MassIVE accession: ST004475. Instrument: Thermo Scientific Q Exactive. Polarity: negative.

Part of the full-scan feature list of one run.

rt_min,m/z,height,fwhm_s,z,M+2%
9.61,184.986,2.1e5,29,-,-
9.62,217.016,6.0e4,22,-,-
9.63,293.997,1.1e5,23,-,-
9.63,196.976,9.2e4,30,-,-
9.64,434.864,4.3e4,23,-,-
9.64,387.551,4.1e4,8,-,-
9.65,744.084,1.9e5,6,1,-
9.65,141.071,1.9e5,10,-,-
9.65,191.104,1.0e5,19,-,-
9.65,78.981,9.2e4,18,-,-
9.65,337.041,8.1e4,20,-,-
9.65,197.895,7.8e4,14,-,-
9.65,83.049,4.5e4,24,-,-
9.65,140.977,4.3e4,29,-,-
9.65,121.072,2.9e4,70,-,-
9.66,314.906,1.2e5,28,-,-
9.66,198.918,9.2e4,32,-,-
9.66,178.884,8.3e4,11,-,-
9.66,80.963,6.0e4,28,-,-
9.66,158.925,5.7e4,23,-,-
9.66,412.882,5.2e4,18,-,-
9.66,323.029,4.8e4,7,-,-
9.66,274.872,4.2e4,10,-,-
9.66,166.994,3.3e4,25,-,-
9.66,610.090,3.1e4,9,-,-
9.67,98.974,1.6e5,32,-,-
9.67,113.025,1.3e5,19,-,-
9.67,289.512,9.2e4,6,2,-
9.67,336.887,8.2e4,31,-,-
9.67,300.001,5.7e4,7,-,-
9.67,98.956,5.3e4,21,-,-
9.68,140.963,1.4e5,7,-,-
9.68,585.047,1.3e5,6,-,-
9.68,292.020,5.8e4,5,-,-
9.69,601.009,6.1e4,6,-,-
9.70,216.928,3.1e5,33,-,-
9.70,175.025,1.2e5,17,-,-
9.71,141.071,1.6e5,2,-,-
9.71,292.924,1.0e5,20,-,-
9.71,83.001,3.6e4,13,-,-
9.72,265.043,1.8e5,8,-,-
9.72,156.999,8.9e4,85,-,-
9.73,259.022,7.5e4,10,-,-
9.74,262.032,3.5e4,8,-,-
9.75,280.910,3.7e4,35,-,-
9.76,159.965,2.0e5,52,-,-
9.76,254.959,5.3e4,36,-,-
9.77,96.939,2.4e5,14,-,-
9.77,190.935,9.0e4,15,-,-
9.77,78.936,8.9e4,15,-,-
9.78,140.963,1.9e5,10,-,-
9.78,263.475,7.4e4,13,-,-
9.79,254.913,1.2e5,22,-,-
9.79,156.999,7.5e4,4,-,-
9.79,236.903,3.5e4,19,-,-
9.80,603.966,6.2e4,13,-,-
9.81,625.948,6.6e4,13,-,-
9.81,587.979,3.1e4,14,-,-
9.82,527.970,1.5e5,16,-,-
9.85,293.486,3.6e4,13,-,-
9.86,252.491,1.3e5,16,-,-
9.86,273.002,1.2e5,8,-,-
9.87,156.999,8.2e4,5,-,-
9.87,402.011,4.6e4,12,-,-
9.88,647.929,2.9e4,15,-,-
9.90,140.964,1.7e5,2,-,-
9.90,141.071,1.7e5,4,-,-
9.90,97.001,1.7e5,4,-,-
9.90,194.030,1.1e5,30,-,-
9.90,78.982,6.3e4,4,-,-
9.90,191.105,6.1e4,5,-,-
9.91,298.932,6.0e4,41,-,-
9.92,96.939,1.8e5,2,-,-
9.92,78.937,7.3e4,16,-,-
9.93,140.963,1.9e5,6,-,-
9.93,164.021,8.5e4,43,-,-
9.95,141.070,1.8e5,4,-,-
9.97,78.937,5.2e4,7,-,-
10.01,83.001,3.8e4,10,-,-
10.08,83.001,4.5e4,35,-,-
10.09,312.172,3.1e4,101,-,-
10.10,96.960,3.0e5,6,-,-
10.10,156.999,8.9e4,13,-,-
10.11,154.940,3.0e4,91,-,-
10.12,140.963,2.1e5,5,-,-
10.12,120.987,3.1e4,68,-,-
10.13,136.863,3.4e4,6,-,-
10.16,156.999,8.5e4,9,-,-
10.17,97.000,1.2e5,18,-,-
10.17,191.105,5.3e4,8,-,-
10.17,78.981,4.7e4,6,-,-
10.17,121.072,3.0e4,47,-,-
10.18,179.038,2.0e5,26,1,-
10.18,126.056,1.6e5,384,-,-
10.18,86.025,7.2e4,3,-,-
10.18,324.083,7.0e4,26,-,-
10.18,243.010,6.2e4,567,-,-
10.18,362.039,6.1e4,19,-,-
10.18,378.013,5.2e4,14,-,-
10.18,271.228,4.8e4,2,-,-
10.18,425.146,4.7e4,16,-,-
10.18,259.022,4.7e4,10,-,-
10.18,144.067,4.6e4,8,-,-
10.18,442.017,4.0e4,14,-,-
10.18,399.995,3.9e4,23,-,-
10.18,217.108,3.8e4,44,-,-
10.18,118.051,3.6e4,12,-,-
10.18,120.038,3.4e4,9,-,-
10.18,326.188,3.1e4,44,-,-
10.19,96.939,1.3e5,10,-,-
10.19,402.995,8.2e4,16,-,-
10.20,138.971,4.0e4,65,-,-
10.21,190.936,4.7e4,9,-,-
10.22,122.985,1.6e5,26,-,-
10.22,78.981,4.7e4,14,-,-
10.22,242.200,3.9e4,14,-,-
10.22,168.113,3.3e4,13,-,-
10.22,240.977,3.1e4,9,-,-
10.24,191.106,4.0e4,7,-,-
10.25,482.961,2.4e5,18,1,-
10.25,78.936,5.0e4,9,-,-
10.27,78.982,4.1e4,6,-,-
10.27,242.202,3.5e4,6,-,-
10.29,140.964,2.0e5,13,-,-
10.30,156.999,8.4e4,3,-,-
10.30,132.086,4.9e4,34,-,-
10.33,179.038,2.0e5,7,-,-
10.33,141.071,2.0e5,15,-,-
10.33,78.937,3.1e4,5,-,-
10.35,156.999,9.0e4,13,-,-
10.35,83.001,3.1e4,5,-,-
10.36,97.000,9.8e4,10,-,-
10.40,136.863,3.5e4,11,-,-
10.42,140.963,2.1e5,5,-,-
10.45,83.050,3.4e4,7,-,-
10.45,78.982,3.1e4,6,-,-
10.45,136.863,2.9e4,4,-,-
10.46,140.964,1.9e5,7,-,-
10.53,141.070,1.9e5,6,-,-
10.53,97.000,9.0e4,6,-,-
10.53,83.049,4.2e4,20,-,-
10.54,155.064,3.0e4,34,-,-
10.56,141.071,1.8e5,3,-,-
10.56,334.026,1.1e5,10,-,-
10.56,305.571,1.1e5,9,-,-
10.56,613.139,7.0e4,14,-,-
10.56,105.955,4.4e4,16,-,-
10.56,333.531,4.3e4,10,-,-
10.57,667.065,2.7e5,12,-,-
10.57,669.060,1.1e5,12,-,-
10.57,96.939,7.8e4,3,-,-
10.58,78.936,3.1e4,21,-,-
10.59,306.067,4.6e4,10,-,-
10.59,136.863,4.3e4,20,-,-
10.60,742.068,2.5e5,9,1,7
10.60,333.029,2.1e5,12,-,-
10.60,141.070,1.9e5,4,-,-
10.60,97.000,8.0e4,9,-,-
10.60,668.068,6.4e4,11,-,-
10.60,670.063,3.3e4,10,-,-
10.61,156.999,8.3e4,4,-,-
10.61,633.127,6.3e4,14,-,-
10.62,134.865,9.0e4,174,-,-
10.63,179.038,2.0e5,5,-,-
10.63,134.866,5.8e4,81,-,-
10.63,333.531,4.0e4,4,-,-
10.65,79.957,4.7e4,26,-,-
10.66,132.868,1.5e5,177,-,-
10.67,156.999,8.8e4,6,-,-
10.69,141.071,1.9e5,11,-,-
10.70,83.001,3.9e4,20,-,-
10.73,140.964,1.9e5,2,-,-
10.74,141.070,1.1e5,3,-,-
10.76,96.939,5.9e4,12,-,-
10.80,423.030,7.1e4,21,-,-
10.80,481.977,3.3e4,22,-,-
10.80,217.108,3.0e4,17,-,-
10.81,156.999,8.7e4,6,-,-
10.86,140.964,1.9e5,4,-,-
10.87,105.955,2.9e4,4,-,-
10.88,156.999,8.7e4,10,-,-
10.92,141.071,1.9e5,6,-,-
10.92,105.955,3.0e4,3,-,-
10.97,140.963,1.9e5,6,-,-
10.97,96.939,5.5e4,15,-,-
10.99,179.038,2.1e5,31,-,-
11.02,105.955,3.1e4,12,-,-
11.03,156.999,8.1e4,3,-,-
11.04,141.070,1.8e5,21,-,-
11.04,83.049,4.3e4,38,-,-
11.08,535.084,8.0e4,13,2,-
11.12,156.999,8.7e4,8,-,-
11.15,83.001,4.4e4,26,-,-
11.17,140.964,1.2e5,8,-,-
11.20,155.063,3.0e4,46,-,-
11.24,156.999,8.3e4,6,-,-
11.26,96.939,4.6e4,8,-,-
11.26,83.001,3.8e4,8,-,-
11.29,105.955,3.2e4,11,-,-
11.30,141.071,1.8e5,3,-,-
